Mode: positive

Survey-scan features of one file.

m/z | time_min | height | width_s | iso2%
388.253 | 2.67 | 1.6e4 | 2 | -
393.209 | 2.67 | 1.6e4 | 2 | -
305.165 | 2.67 | 1.1e4 | 3 | -
360.212 | 2.67 | 9.9e3 | 3 | -
398.731 | 2.67 | 6.8e3 | 3 | -
505.609 | 2.67 | 6.3e3 | 2 | -
609.322 | 2.67 | 6.1e3 | 3 | -
535.767 | 2.67 | 4.4e3 | 3 | -
493.786 | 2.67 | 1.5e4 | 2 | -
374.539 | 2.67 | 1.1e4 | 2 | -
561.301 | 2.67 | 7.4e3 | 3 | -
449.936 | 2.67 | 6.0e3 | 2 | -
658.349 | 2.67 | 5.7e3 | 3 | -
394.230 | 2.67 | 5.6e3 | 3 | -
706.082 | 2.67 | 5.5e3 | 2 | -
368.697 | 2.67 | 5.1e3 | 2 | -
367.628 | 2.67 | 4.6e3 | 2 | -
823.595 | 2.67 | 4.5e3 | 2 | -
593.905 | 2.67 | 3.9e3 | 1 | -
401.224 | 2.68 | 2.0e4 | 2 | -
601.330 | 2.68 | 1.2e4 | 2 | -
585.600 | 2.68 | 9.5e3 | 1 | -
674.337 | 2.68 | 7.0e3 | 3 | -
673.347 | 2.68 | 6.2e3 | 4 | -
541.254 | 2.68 | 5.6e3 | 2 | -
390.889 | 2.68 | 5.5e3 | 3 | -
257.975 | 2.68 | 5.4e3 | 17 | -
374.216 | 2.68 | 5.4e3 | 3 | -
706.367 | 2.68 | 5.1e3 | 3 | -
488.262 | 2.68 | 5.0e3 | 3 | -
452.261 | 2.68 | 5.0e3 | 8 | -
494.019 | 2.68 | 4.9e3 | 3 | -
617.824 | 2.68 | 4.0e3 | 4 | -
617.956 | 2.68 | 3.9e3 | 2 | -
823.762 | 2.68 | 3.8e3 | 3 | -
567.963 | 2.68 | 3.7e3 | 2 | -
400.486 | 2.68 | 9.2e3 | 2 | -
400.738 | 2.68 | 9.0e3 | 2 | -
704.340 | 2.68 | 8.6e3 | 2 | -
526.305 | 2.68 | 8.4e3 | 4 | -
533.646 | 2.68 | 8.2e3 | 2 | -
705.943 | 2.68 | 5.8e3 | 2 | -
706.225 | 2.68 | 5.5e3 | 3 | -
431.262 | 2.68 | 4.8e3 | 3 | -
618.072 | 2.68 | 4.1e3 | 3 | -
584.973 | 2.68 | 3.8e3 | 2 | -
605.309 | 2.69 | 8.9e3 | 3 | -
499.771 | 2.69 | 5.0e3 | 3 | -
324.188 | 2.69 | 4.1e3 | 2 | -
519.749 | 2.69 | 3.7e3 | 2 | -
302.206 | 2.69 | 3.7e3 | 3 | -
465.255 | 2.69 | 1.7e4 | 2 | -
433.193 | 2.69 | 1.2e4 | 2 | -
445.907 | 2.69 | 1.2e4 | 3 | -
272.183 | 2.69 | 1.0e4 | 3 | -
543.612 | 2.69 | 8.2e3 | 2 | -
416.247 | 2.69 | 7.3e3 | 3 | -
409.214 | 2.69 | 6.7e3 | 4 | -
663.848 | 2.69 | 6.1e3 | 2 | -
663.524 | 2.69 | 5.7e3 | 3 | -
668.353 | 2.69 | 5.6e3 | 2 | -
705.363 | 2.69 | 4.9e3 | 3 | -
414.741 | 2.69 | 4.7e3 | 3 | -
569.017 | 2.69 | 4.7e3 | 2 | -
411.727 | 2.69 | 4.5e3 | 2 | -
616.305 | 2.69 | 4.1e3 | 3 | -
663.349 | 2.69 | 4.0e3 | 2 | -
600.000 | 2.69 | 3.9e3 | 3 | -
199.188 | 2.69 | 3.8e3 | 152 | -
255.945 | 2.70 | 1.1e4 | 8 | -
557.285 | 2.70 | 5.0e3 | 3 | -
557.083 | 2.70 | 4.9e3 | 3 | -
642.321 | 2.70 | 4.6e3 | 3 | -
350.212 | 2.70 | 4.5e3 | 3 | -
464.410 | 2.70 | 4.1e3 | 3 | -
796.427 | 2.70 | 4.1e3 | 3 | -
796.218 | 2.70 | 3.8e3 | 2 | -
450.993 | 2.70 | 3.8e3 | 2 | -
328.222 | 2.70 | 8.7e3 | 2 | -
147.090 | 2.70 | 8.5e3 | 4 | -
450.505 | 2.70 | 7.2e3 | 3 | -
450.244 | 2.70 | 6.8e3 | 2 | -
307.717 | 2.70 | 5.5e3 | 2 | -
373.223 | 2.70 | 5.2e3 | 3 | -
563.270 | 2.70 | 4.9e3 | 3 | -
375.846 | 2.70 | 4.5e3 | 2 | -
458.308 | 2.70 | 4.4e3 | 2 | -
529.023 | 2.70 | 4.0e3 | 3 | -
433.574 | 2.71 | 2.0e4 | 3 | -
649.857 | 2.71 | 1.9e4 | 3 | -
493.287 | 2.71 | 1.1e4 | 3 | -
632.325 | 2.71 | 9.9e3 | 3 | -
656.294 | 2.71 | 8.5e3 | 2 | -
328.650 | 2.71 | 8.3e3 | 2 | -
558.949 | 2.71 | 6.7e3 | 2 | -
328.902 | 2.71 | 6.4e3 | 3 | -
419.464 | 2.71 | 5.5e3 | 2 | -
758.972 | 2.71 | 5.5e3 | 3 | -
436.734 | 2.71 | 5.3e3 | 2 | -
519.275 | 2.71 | 5.2e3 | 3 | -
529.278 | 2.71 | 5.2e3 | 3 | -
541.283 | 2.71 | 4.8e3 | 2 | -
335.638 | 2.71 | 4.8e3 | 2 | -
759.173 | 2.71 | 4.4e3 | 2 | -
519.023 | 2.71 | 4.4e3 | 2 | -
413.239 | 2.71 | 4.2e3 | 5 | -
758.775 | 2.71 | 4.0e3 | 2 | -
330.203 | 2.71 | 3.8e3 | 2 | -
660.842 | 2.71 | 3.7e3 | 3 | -
485.912 | 2.71 | 1.1e4 | 2 | -
404.178 | 2.71 | 6.9e3 | 3 | -
419.714 | 2.71 | 5.1e3 | 3 | -
518.774 | 2.71 | 4.3e3 | 2 | -
318.201 | 2.71 | 4.2e3 | 3 | -
560.782 | 2.71 | 4.0e3 | 2 | -
728.360 | 2.72 | 7.5e3 | 2 | -
346.197 | 2.72 | 7.2e3 | 5 | -
560.534 | 2.72 | 6.1e3 | 2 | -
759.373 | 2.72 | 4.0e3 | 3 | -
498.563 | 2.72 | 3.6e3 | 2 | -
449.236 | 2.72 | 7.0e3 | 3 | -
640.333 | 2.72 | 6.1e3 | 2 | -
710.298 | 2.72 | 4.3e3 | 2 | -
584.344 | 2.72 | 4.0e3 | 4 | -
516.308 | 2.73 | 1.2e4 | 3 | -
517.302 | 2.73 | 8.3e3 | 3 | -
434.904 | 2.73 | 8.2e3 | 2 | -
672.844 | 2.73 | 5.6e3 | 3 | -
573.307 | 2.73 | 5.3e3 | 2 | -
320.723 | 2.73 | 4.7e3 | 3 | -
215.092 | 2.73 | 4.5e3 | 9 | -
427.558 | 2.73 | 4.3e3 | 2 | -
431.711 | 2.73 | 4.3e3 | 2 | -
495.288 | 2.73 | 4.2e3 | 3 | -
909.460 | 2.73 | 1.2e4 | 2 | -
398.853 | 2.73 | 1.0e4 | 2 | -
597.779 | 2.73 | 8.9e3 | 3 | -
448.909 | 2.73 | 8.5e3 | 2 | -
386.731 | 2.73 | 7.3e3 | 3 | -
920.454 | 2.73 | 7.2e3 | 2 | -
589.791 | 2.73 | 6.1e3 | 2 | -
543.286 | 2.73 | 6.0e3 | 2 | -
606.650 | 2.73 | 5.6e3 | 2 | -
403.208 | 2.73 | 5.3e3 | 2 | -
640.439 | 2.73 | 4.5e3 | 2 | -
497.004 | 2.73 | 4.5e3 | 2 | -
571.611 | 2.73 | 4.0e3 | 2 | -
613.972 | 2.73 | 3.9e3 | 2 | -
619.299 | 2.74 | 1.6e4 | 2 | -
386.168 | 2.74 | 1.1e4 | 2 | -
530.309 | 2.74 | 9.2e3 | 3 | -
364.185 | 2.74 | 8.8e3 | 2 | -
619.961 | 2.74 | 7.2e3 | 3 | -
928.439 | 2.74 | 6.9e3 | 2 | -
663.313 | 2.74 | 5.8e3 | 2 | -
496.759 | 2.74 | 5.3e3 | 1 | -
491.933 | 2.74 | 5.3e3 | 3 | -
332.216 | 2.74 | 4.6e3 | 2 | -
387.227 | 2.74 | 4.4e3 | 4 | -
413.700 | 2.74 | 4.4e3 | 3 | -
694.381 | 2.74 | 4.0e3 | 2 | -
413.882 | 2.74 | 2.0e4 | 3 | -
620.317 | 2.74 | 1.5e4 | 3 | -
510.300 | 2.74 | 9.7e3 | 3 | -
395.227 | 2.74 | 9.1e3 | 3 | -
394.873 | 2.74 | 7.7e3 | 2 | -
556.634 | 2.74 | 6.3e3 | 2 | -
353.873 | 2.74 | 5.7e3 | 2 | -
478.485 | 2.74 | 4.9e3 | 2 | -
591.806 | 2.74 | 4.6e3 | 2 | -
621.317 | 2.74 | 4.2e3 | 3 | -
432.278 | 2.75 | 1.9e4 | 3 | -
456.685 | 2.75 | 1.7e4 | 2 | -
618.309 | 2.75 | 1.7e4 | 3 | -
431.249 | 2.75 | 9.7e3 | 2 | -
574.332 | 2.75 | 6.0e3 | 3 | -
690.349 | 2.75 | 5.5e3 | 2 | -
437.711 | 2.75 | 5.3e3 | 2 | -
478.238 | 2.75 | 5.0e3 | 3 | -
574.659 | 2.75 | 5.0e3 | 3 | -
469.941 | 2.75 | 4.7e3 | 2 | -
447.566 | 2.75 | 4.7e3 | 2 | -
461.266 | 2.75 | 4.7e3 | 8 | -
548.262 | 2.75 | 4.7e3 | 3 | -
426.532 | 2.75 | 4.3e3 | 2 | -
561.289 | 2.75 | 4.2e3 | 3 | -
849.432 | 2.75 | 4.0e3 | 2 | -
447.259 | 2.75 | 4.0e3 | 5 | -
718.374 | 2.75 | 3.7e3 | 7 | -
607.776 | 2.75 | 3.7e3 | 2 | -
618.556 | 2.75 | 2.1e4 | 3 | -
432.282 | 2.75 | 2.0e4 | 2 | -
437.236 | 2.75 | 1.5e4 | 2 | -
538.782 | 2.75 | 1.3e4 | 2 | -
538.529 | 2.75 | 1.1e4 | 3 | -
624.789 | 2.75 | 9.4e3 | 3 | -
415.252 | 2.75 | 8.8e3 | 3 | -
484.923 | 2.75 | 8.5e3 | 2 | -
444.279 | 2.75 | 7.3e3 | 3 | -
824.066 | 2.75 | 6.8e3 | 3 | -
